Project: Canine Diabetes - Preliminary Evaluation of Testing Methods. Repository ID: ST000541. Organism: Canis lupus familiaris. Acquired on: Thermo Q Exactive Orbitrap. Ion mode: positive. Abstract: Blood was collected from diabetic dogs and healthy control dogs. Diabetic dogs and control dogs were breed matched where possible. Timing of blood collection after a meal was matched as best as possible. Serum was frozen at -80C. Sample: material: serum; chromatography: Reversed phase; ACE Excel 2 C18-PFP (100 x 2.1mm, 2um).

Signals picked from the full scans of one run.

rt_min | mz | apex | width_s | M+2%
0.93 | 147.112 | 4.6e5 | 3 | -
0.93 | 127.086 | 2.4e5 | 3 | -
0.93 | 136.507 | 2.3e5 | 5 | -
0.93 | 243.003 | 2.2e5 | 2 | -
0.93 | 127.075 | 2.1e5 | 8 | -
0.93 | 71.024 | 1.8e5 | 3 | -
0.93 | 110.009 | 1.7e5 | 20 | -
0.93 | 152.022 | 1.5e5 | 4 | -
0.93 | 274.091 | 1.5e5 | 4 | -
0.93 | 142.962 | 1.3e5 | 7 | -
0.93 | 163.940 | 1.3e5 | 11 | -
0.93 | 125.961 | 9.0e4 | 13 | -
0.95 | 205.081 | 9.5e5 | 3 | -
0.95 | 184.060 | 7.2e5 | 4 | -
0.95 | 237.181 | 3.2e5 | 2 | -
0.95 | 123.594 | 3.0e5 | 3 | -
0.95 | 186.956 | 2.5e5 | 16 | -
0.95 | 89.035 | 2.5e5 | 329 | -
0.95 | 106.050 | 1.1e5 | 5 | -
0.95 | 140.996 | 9.3e4 | 10 | -
0.96 | 158.961 | 8.7e5 | 21 | -
0.96 | 210.060 | 5.1e5 | 3 | -
0.96 | 205.001 | 3.8e5 | 6 | -
0.96 | 143.031 | 3.0e5 | 6 | -
0.96 | 166.026 | 2.9e5 | 2 | -
0.96 | 130.008 | 2.6e5 | 22 | -
0.96 | 149.940 | 2.3e5 | 16 | -
0.96 | 111.039 | 2.0e5 | 11 | -
0.96 | 223.988 | 1.7e5 | 20 | -
0.96 | 190.014 | 1.7e5 | 4 | -
0.96 | 143.070 | 1.7e5 | 11 | -
0.96 | 176.091 | 1.6e5 | 5 | -
0.96 | 121.050 | 1.6e5 | 7 | -
0.96 | 121.028 | 1.4e5 | 6 | -
0.96 | 172.977 | 1.1e5 | 13 | -
0.96 | 75.044 | 9.2e4 | 5 | -
0.96 | 171.101 | 8.0e4 | 10 | -
0.97 | 157.061 | 9.6e5 | 2 | -
0.97 | 168.032 | 8.7e5 | 4 | -
0.97 | 127.050 | 8.5e5 | 3 | -
0.97 | 197.089 | 6.6e5 | 3 | -
0.97 | 112.076 | 6.5e5 | 4 | -
0.97 | 132.065 | 5.3e5 | 2 | -
0.97 | 118.526 | 4.0e5 | 6 | -
0.97 | 126.022 | 3.1e5 | 5 | -
0.97 | 135.945 | 2.9e5 | 21 | -
0.97 | 70.065 | 2.7e5 | 4 | -
0.97 | 129.102 | 2.5e5 | 4 | -
0.97 | 176.104 | 2.2e5 | 3 | -
0.97 | 108.536 | 2.0e5 | 9 | -
0.97 | 153.021 | 2.0e5 | 4 | -
0.97 | 200.995 | 1.4e5 | 15 | -
0.97 | 125.041 | 1.3e5 | 2 | -
0.97 | 136.549 | 1.1e5 | 2 | -
0.97 | 116.107 | 1.1e5 | 5 | -
0.97 | 131.045 | 1.0e5 | 10 | -
0.97 | 185.023 | 9.4e4 | 13 | -
0.97 | 155.106 | 7.9e4 | 13 | -
0.97 | 116.947 | 7.9e4 | 13 | -
0.97 | 130.034 | 7.7e4 | 6 | -
0.97 | 126.055 | 7.6e4 | 13 | -
0.97 | 176.013 | 7.4e4 | 13 | -
0.98 | 184.985 | 5.5e5 | 17 | -
0.98 | 158.003 | 3.7e5 | 21 | -
0.98 | 116.966 | 2.8e5 | 19 | -
0.98 | 100.033 | 2.8e5 | 20 | -
0.98 | 201.061 | 2.6e5 | 2 | -
0.98 | 159.077 | 1.6e5 | 6 | -
0.98 | 191.018 | 1.6e5 | 8 | -
0.98 | 123.011 | 1.4e5 | 4 | -
0.98 | 153.956 | 1.2e5 | 13 | -
0.98 | 145.035 | 1.2e5 | 10 | -
0.98 | 125.096 | 1.2e5 | 80 | -
0.98 | 151.034 | 1.1e5 | 10 | -
0.98 | 125.060 | 1.1e5 | 14 | -
0.98 | 145.954 | 9.9e4 | 13 | -
0.98 | 140.961 | 9.0e4 | 10 | -
1.00 | 109.520 | 6.0e5 | 6 | -
1.00 | 184.071 | 3.6e5 | 3 | -
1.00 | 120.023 | 3.2e5 | 19 | -
1.00 | 210.043 | 1.7e5 | 2 | -
1.00 | 231.011 | 1.7e5 | 6 | -
1.00 | 220.974 | 1.6e5 | 5 | -
1.00 | 198.043 | 1.5e5 | 3 | -
1.00 | 97.991 | 9.5e4 | 7 | -
1.00 | 100.515 | 9.1e4 | 6 | -
1.00 | 219.097 | 9.1e4 | 3 | -
1.00 | 185.042 | 7.9e4 | 5 | -
1.01 | 233.124 | 5.0e5 | 3 | -
1.01 | 128.019 | 3.9e5 | 19 | -
1.01 | 185.030 | 2.7e5 | 3 | -
1.01 | 176.971 | 2.0e5 | 17 | -
1.01 | 192.032 | 1.2e5 | 6 | -
1.01 | 205.118 | 7.4e4 | 5 | -
1.03 | 150.014 | 3.4e5 | 22 | -
1.03 | 212.102 | 2.0e5 | 3 | -
1.03 | 165.123 | 1.7e5 | 3 | -
1.03 | 134.081 | 1.3e5 | 6 | -
1.03 | 101.528 | 1.2e5 | 8 | -
1.03 | 113.071 | 1.1e5 | 5 | -
1.04 | 166.084 | 8.2e5 | 3 | -
1.04 | 146.538 | 7.7e5 | 3 | -
1.04 | 212.112 | 6.3e5 | 3 | -
1.04 | 139.982 | 5.9e5 | 20 | -
1.04 | 217.068 | 5.7e5 | 4 | -
1.04 | 158.045 | 2.9e5 | 3 | -
1.04 | 137.533 | 2.5e5 | 4 | -
1.04 | 279.038 | 1.3e5 | 3 | -
1.04 | 202.082 | 1.1e5 | 3 | -
1.04 | 152.997 | 1.1e5 | 13 | -
1.04 | 136.531 | 9.9e4 | 3 | -
1.04 | 109.032 | 9.2e4 | 4 | -
1.04 | 187.071 | 9.0e4 | 3 | -
1.04 | 160.972 | 8.7e4 | 9 | -
1.04 | 82.537 | 8.1e4 | 7 | -
1.04 | 166.986 | 7.7e4 | 13 | -
1.05 | 225.123 | 4.8e5 | 2 | -
1.05 | 188.091 | 2.3e5 | 3 | -
1.05 | 99.003 | 2.1e5 | 18 | -
1.05 | 84.081 | 9.3e4 | 5 | -
1.05 | 114.971 | 8.5e4 | 13 | -
1.05 | 102.518 | 7.5e4 | 7 | -
1.06 | 128.070 | 8.4e5 | 4 | -
1.06 | 146.045 | 6.8e5 | 3 | 6
1.06 | 102.034 | 6.0e5 | 17 | -
1.06 | 128.034 | 2.7e5 | 3 | -
1.06 | 116.510 | 1.9e5 | 3 | -
1.06 | 92.522 | 1.9e5 | 17 | -
1.06 | 90.977 | 1.1e5 | 16 | -
1.06 | 97.008 | 1.0e5 | 15 | -
1.06 | 125.515 | 1.0e5 | 3 | -
1.06 | 163.965 | 8.0e4 | 10 | -
1.08 | 173.165 | 7.7e5 | 3 | -
1.08 | 106.050 | 3.6e5 | 3 | -
1.08 | 200.097 | 3.1e5 | 3 | -
1.08 | 123.026 | 2.8e5 | 2 | -
1.08 | 170.042 | 2.4e5 | 3 | -
1.08 | 125.002 | 1.5e5 | 19 | -
1.08 | 125.071 | 1.4e5 | 3 | -
1.08 | 119.034 | 8.7e4 | 2 | -
1.08 | 97.534 | 7.9e4 | 16 | -
1.09 | 175.071 | 7.0e5 | 7 | -
1.09 | 143.081 | 6.5e5 | 3 | -
1.09 | 190.107 | 3.1e5 | 6 | -
1.09 | 126.998 | 2.4e5 | 19 | -
1.09 | 142.962 | 1.6e5 | 9 | -
1.09 | 161.092 | 1.1e5 | 2 | -
1.11 | 249.107 | 4.7e5 | 3 | -
1.11 | 230.097 | 4.1e5 | 2 | -
1.11 | 197.053 | 2.8e5 | 4 | -
1.11 | 162.997 | 1.4e5 | 14 | -
1.11 | 162.076 | 1.3e5 | 5 | -
1.11 | 178.053 | 1.2e5 | 4 | -
1.12 | 131.118 | 5.3e5 | 4 | -
1.12 | 73.078 | 2.6e5 | 3 | -
1.12 | 82.022 | 7.8e4 | 8 | -
1.13 | 235.166 | 4.9e5 | 3 | -
1.13 | 162.050 | 4.6e5 | 4 | -
1.13 | 101.060 | 4.5e5 | 23 | -
1.13 | 218.010 | 3.3e5 | 4 | -
1.13 | 220.049 | 1.8e5 | 4 | -
1.14 | 81.521 | 8.0e5 | 14 | -
1.14 | 321.114 | 2.6e5 | 2 | -
1.14 | 156.042 | 2.0e5 | 16 | -
1.14 | 100.076 | 1.1e5 | 65 | -
1.15 | 231.097 | 6.0e5 | 3 | -
1.15 | 182.078 | 5.2e5 | 3 | -
1.15 | 239.100 | 3.2e5 | 2 | -
1.15 | 259.164 | 2.0e5 | 3 | -
1.15 | 134.987 | 1.6e5 | 21 | -
1.15 | 143.032 | 1.2e5 | 2 | -
1.17 | 102.055 | 7.5e5 | 3 | -
1.17 | 126.066 | 4.7e5 | 3 | -
1.17 | 105.003 | 1.6e5 | 15 | -
1.17 | 74.096 | 1.2e5 | 5 | -
1.18 | 129.102 | 6.3e5 | 3 | -
1.18 | 149.940 | 1.3e5 | 26 | -
1.18 | 205.081 | 1.2e5 | 4 | -
1.18 | 177.979 | 1.0e5 | 64 | -
1.20 | 133.049 | 8.8e5 | 4 | -
1.20 | 176.103 | 8.3e5 | 3 | -
1.20 | 88.039 | 7.3e5 | 3 | -
1.20 | 100.039 | 3.9e5 | 8 | -
1.20 | 194.048 | 3.7e5 | 6 | -
1.20 | 173.092 | 3.0e5 | 2 | -
1.20 | 237.053 | 1.2e5 | 2 | -
1.20 | 160.060 | 1.1e5 | 4 | -
1.20 | 125.023 | 8.9e4 | 5 | -
1.20 | 157.024 | 7.8e4 | 4 | -
1.20 | 127.112 | 7.7e4 | 39 | -
1.21 | 152.002 | 8.6e5 | 5 | -
1.21 | 74.024 | 8.3e5 | 3 | -
1.21 | 153.014 | 7.8e5 | 5 | -
1.21 | 128.986 | 6.9e5 | 5 | -
1.21 | 119.519 | 6.8e5 | 4 | -
1.21 | 219.017 | 6.1e5 | 4 | -
1.21 | 165.007 | 6.0e5 | 5 | -
1.21 | 190.963 | 6.0e5 | 4 | -
1.21 | 76.039 | 5.1e5 | 3 | -
1.21 | 265.022 | 4.7e5 | 5 | -
1.21 | 131.027 | 4.6e5 | 4 | -
1.21 | 98.984 | 4.3e5 | 25 | -
1.21 | 201.007 | 4.2e5 | 4 | -
1.21 | 237.028 | 4.0e5 | 4 | -
1.21 | 104.022 | 3.2e5 | 5 | -
1.21 | 225.034 | 3.1e5 | 5 | -
1.21 | 159.014 | 2.7e5 | 5 | -
1.21 | 116.528 | 2.6e5 | 4 | -
1.21 | 181.008 | 2.5e5 | 5 | -
1.21 | 128.525 | 2.5e5 | 4 | -
1.21 | 121.014 | 2.5e5 | 4 | -
1.21 | 171.024 | 2.2e5 | 5 | -
1.21 | 251.033 | 2.1e5 | 4 | -
1.21 | 97.991 | 2.1e5 | 12 | -
1.21 | 226.038 | 1.9e5 | 3 | -
1.21 | 132.522 | 1.9e5 | 3 | -
1.21 | 244.963 | 1.8e5 | 5 | -
1.21 | 220.996 | 1.7e5 | 6 | -
1.21 | 134.081 | 1.6e5 | 4 | -
1.21 | 142.086 | 1.5e5 | 3 | -
1.21 | 74.001 | 1.4e5 | 4 | -
1.21 | 196.973 | 1.4e5 | 5 | -
1.21 | 162.076 | 1.3e5 | 3 | -
1.21 | 100.510 | 1.2e5 | 5 | -
1.21 | 211.039 | 1.2e5 | 5 | -
1.21 | 251.992 | 1.1e5 | 3 | -
1.21 | 207.966 | 1.1e5 | 6 | -
1.21 | 212.945 | 1.1e5 | 5 | -
1.21 | 178.984 | 1.1e5 | 5 | -
1.21 | 117.518 | 1.1e5 | 5 | -
1.21 | 247.016 | 1.1e5 | 3 | -
1.21 | 131.070 | 1.0e5 | 25 | -
1.21 | 183.017 | 1.0e5 | 3 | -
1.21 | 142.938 | 1.0e5 | 5 | -
1.21 | 240.999 | 9.7e4 | 5 | -
1.21 | 128.951 | 9.4e4 | 8 | -
1.21 | 226.987 | 9.2e4 | 5 | -
1.21 | 163.003 | 8.9e4 | 7 | -
1.21 | 85.065 | 8.6e4 | 63 | -
1.21 | 122.537 | 8.5e4 | 3 | -
1.21 | 134.045 | 7.4e4 | 14 | -
1.21 | 122.036 | 7.3e4 | 6 | -
1.22 | 315.018 | 9.0e5 | 4 | -
1.22 | 146.996 | 7.9e5 | 5 | -
1.22 | 176.029 | 7.9e5 | 5 | -
1.22 | 115.530 | 7.1e5 | 5 | -
1.22 | 131.083 | 6.0e5 | 3 | -
1.22 | 112.526 | 5.2e5 | 5 | -
1.22 | 91.039 | 5.1e5 | 4 | -
1.22 | 85.510 | 3.5e5 | 5 | -
1.22 | 110.975 | 3.3e5 | 5 | -
1.22 | 99.512 | 3.2e5 | 5 | -
1.22 | 187.107 | 3.2e5 | 3 | -
1.22 | 177.024 | 3.1e5 | 5 | -
1.22 | 124.034 | 3.1e5 | 5 | -
1.22 | 205.118 | 2.6e5 | 3 | -
1.22 | 185.984 | 2.4e5 | 5 | -
1.22 | 92.026 | 2.3e5 | 5 | -
1.22 | 275.008 | 2.2e5 | 4 | -
1.22 | 144.992 | 1.8e5 | 16 | -
1.22 | 106.525 | 1.6e5 | 5 | -
1.22 | 83.007 | 1.6e5 | 4 | -
1.22 | 205.987 | 1.6e5 | 3 | -
1.22 | 231.988 | 1.5e5 | 5 | -
1.22 | 140.987 | 1.4e5 | 6 | -
1.22 | 124.015 | 1.0e5 | 6 | -
1.22 | 244.993 | 9.8e4 | 3 | -
1.22 | 226.952 | 9.7e4 | 7 | -
1.22 | 111.080 | 9.6e4 | 63 | -
1.22 | 314.022 | 9.2e4 | 3 | -
1.22 | 179.029 | 9.0e4 | 3 | -
1.22 | 214.983 | 8.7e4 | 5 | -
1.22 | 234.946 | 8.3e4 | 14 | -
1.22 | 223.039 | 8.2e4 | 3 | -
1.23 | 98.512 | 7.5e5 | 4 | -
1.23 | 113.964 | 6.9e5 | 380 | -
1.23 | 216.018 | 5.5e5 | 5 | -
1.23 | 143.081 | 4.1e5 | 3 | -
1.23 | 259.078 | 3.0e5 | 3 | -
1.23 | 262.128 | 2.9e5 | 3 | -
1.23 | 242.997 | 2.6e5 | 5 | -
1.23 | 126.536 | 2.4e5 | 5 | -
1.23 | 236.095 | 1.8e5 | 3 | -
1.23 | 127.075 | 1.7e5 | 75 | -
1.23 | 194.040 | 1.5e5 | 5 | -
1.23 | 111.020 | 1.4e5 | 5 | -
1.23 | 183.988 | 1.4e5 | 63 | -
1.23 | 142.962 | 1.4e5 | 5 | -
1.23 | 230.982 | 1.4e5 | 7 | -
1.23 | 107.039 | 1.3e5 | 4 | -
1.23 | 156.076 | 1.1e5 | 3 | -
1.23 | 161.010 | 1.1e5 | 3 | -
1.23 | 267.979 | 9.6e4 | 5 | -
1.23 | 120.102 | 8.4e4 | 3 | -
1.23 | 161.002 | 8.2e4 | 8 | -
1.23 | 200.040 | 8.1e4 | 5 | -
1.24 | 212.102 | 5.6e5 | 3 | -
1.24 | 132.102 | 3.5e5 | 4 | -
1.24 | 134.117 | 2.9e5 | 3 | -
1.24 | 179.013 | 2.1e5 | 7 | -
1.24 | 156.102 | 1.5e5 | 3 | -
1.24 | 174.034 | 1.2e5 | 6 | -
1.24 | 212.003 | 1.1e5 | 3 | -
1.24 | 202.028 | 9.6e4 | 6 | -
1.24 | 207.008 | 8.5e4 | 6 | -
1.26 | 124.039 | 8.8e5 | 3 | -
1.26 | 244.111 | 7.4e5 | 3 | -
1.26 | 102.091 | 5.9e5 | 4 | -
1.26 | 158.092 | 1.7e5 | 2 | -
1.26 | 266.093 | 7.6e4 | 3 | -
1.27 | 159.076 | 4.4e5 | 3 | -
1.27 | 117.017 | 3.0e5 | 2 | -
1.27 | 105.509 | 2.4e5 | 2 | -
1.27 | 211.105 | 1.8e5 | 4 | -
1.27 | 288.130 | 1.7e5 | 3 | -
1.27 | 126.091 | 1.4e5 | 4 | -
1.27 | 200.995 | 1.3e5 | 38 | -
1.27 | 126.055 | 1.1e5 | 11 | -
1.27 | 260.196 | 7.5e4 | 3 | -
1.28 | 167.037 | 2.6e5 | 4 | -
1.28 | 100.029 | 1.3e5 | 58 | -
1.28 | 82.537 | 1.2e5 | 10 | -
1.28 | 95.016 | 1.1e5 | 9 | -
1.30 | 130.050 | 9.4e5 | 4 | -
1.30 | 172.060 | 8.7e5 | 4 | -
1.30 | 155.081 | 8.2e5 | 4 | -
1.30 | 134.534 | 6.6e5 | 3 | -
1.30 | 132.031 | 5.0e5 | 4 | -
1.30 | 143.539 | 4.8e5 | 4 | -
1.30 | 234.144 | 3.4e5 | 3 | -
1.30 | 123.026 | 2.9e5 | 3 | -
1.30 | 142.520 | 1.6e5 | 3 | -
1.30 | 129.066 | 1.4e5 | 5 | -
1.30 | 273.039 | 1.2e5 | 3 | -
1.30 | 185.023 | 9.5e4 | 15 | -
1.30 | 102.535 | 8.7e4 | 9 | -
1.31 | 167.013 | 5.6e5 | 58 | -
1.31 | 86.060 | 3.9e5 | 8 | -
1.31 | 259.092 | 2.7e5 | 3 | -
1.31 | 219.133 | 2.3e5 | 4 | -
1.31 | 120.536 | 1.3e5 | 3 | -
1.31 | 231.170 | 1.1e5 | 3 | -
1.31 | 120.056 | 7.3e4 | 62 | -
1.33 | 102.034 | 9.3e5 | 18 | -
1.33 | 180.069 | 8.0e5 | 3 | -
1.33 | 148.060 | 1.8e5 | 4 | -
1.33 | 148.018 | 1.7e5 | 58 | -
1.33 | 265.111 | 1.7e5 | 5 | -
1.33 | 145.035 | 1.6e5 | 13 | -
1.33 | 180.989 | 1.5e5 | 82 | -
1.33 | 162.997 | 1.4e5 | 41 | -
1.33 | 151.035 | 1.3e5 | 51 | -
1.33 | 88.525 | 1.0e5 | 11 | -
1.33 | 91.524 | 7.4e4 | 19 | -
1.34 | 140.045 | 2.2e5 | 3 | -
1.34 | 227.086 | 1.9e5 | 3 | -
1.34 | 111.055 | 1.7e5 | 4 | -
1.34 | 245.149 | 1.6e5 | 4 | -
1.34 | 90.977 | 1.3e5 | 57 | -
1.34 | 121.072 | 1.2e5 | 10 | -
1.35 | 81.521 | 6.7e5 | 59 | -
1.35 | 240.071 | 1.4e5 | 6 | -
1.35 | 124.040 | 1.0e5 | 24 | -
1.35 | 110.060 | 9.6e4 | 6 | -
1.35 | 172.977 | 8.2e4 | 10 | -
1.35 | 147.113 | 8.2e4 | 4 | -
1.35 | 119.001 | 7.2e4 | 19 | -
1.37 | 113.034 | 7.8e5 | 4 | -
1.37 | 120.024 | 3.8e5 | 60 | -
1.37 | 176.128 | 3.0e5 | 5 | -
1.37 | 205.034 | 1.9e5 | 10 | -
1.37 | 176.971 | 1.5e5 | 64 | -
1.37 | 126.026 | 9.0e4 | 3 | -
1.37 | 177.039 | 8.5e4 | 4 | -
1.37 | 245.026 | 7.2e4 | 4 | -
1.38 | 247.092 | 5.0e5 | 4 | -
1.38 | 146.045 | 3.6e5 | 4 | -
1.38 | 172.542 | 2.4e5 | 4 | -
1.38 | 105.003 | 1.3e5 | 11 | -
1.38 | 157.047 | 8.2e4 | 6 | -
1.39 | 269.074 | 7.3e5 | 3 | -
1.39 | 170.024 | 2.9e5 | 5 | -
1.39 | 186.981 | 2.2e5 | 60 | -
1.39 | 111.039 | 2.2e5 | 14 | -
1.39 | 79.520 | 1.5e5 | 11 | -
1.39 | 142.959 | 7.5e4 | 5 | -
1.39 | 93.015 | 7.3e4 | 10 | -
1.41 | 234.010 | 5.0e5 | 5 | -
1.41 | 188.035 | 4.9e5 | 5 | -
1.41 | 74.023 | 2.6e5 | 4 | -
1.41 | 249.982 | 1.3e5 | 4 | -
1.41 | 194.022 | 1.2e5 | 4 | -
1.41 | 134.031 | 1.1e5 | 4 | -
1.41 | 157.122 | 9.7e4 | 64 | -
1.41 | 97.968 | 8.9e4 | 76 | -
1.41 | 90.037 | 8.8e4 | 3 | -
1.41 | 88.034 | 8.2e4 | 3 | -
1.41 | 155.106 | 7.5e4 | 48 | -
1.42 | 186.956 | 1.9e5 | 58 | -
1.42 | 313.100 | 1.0e5 | 5 | -
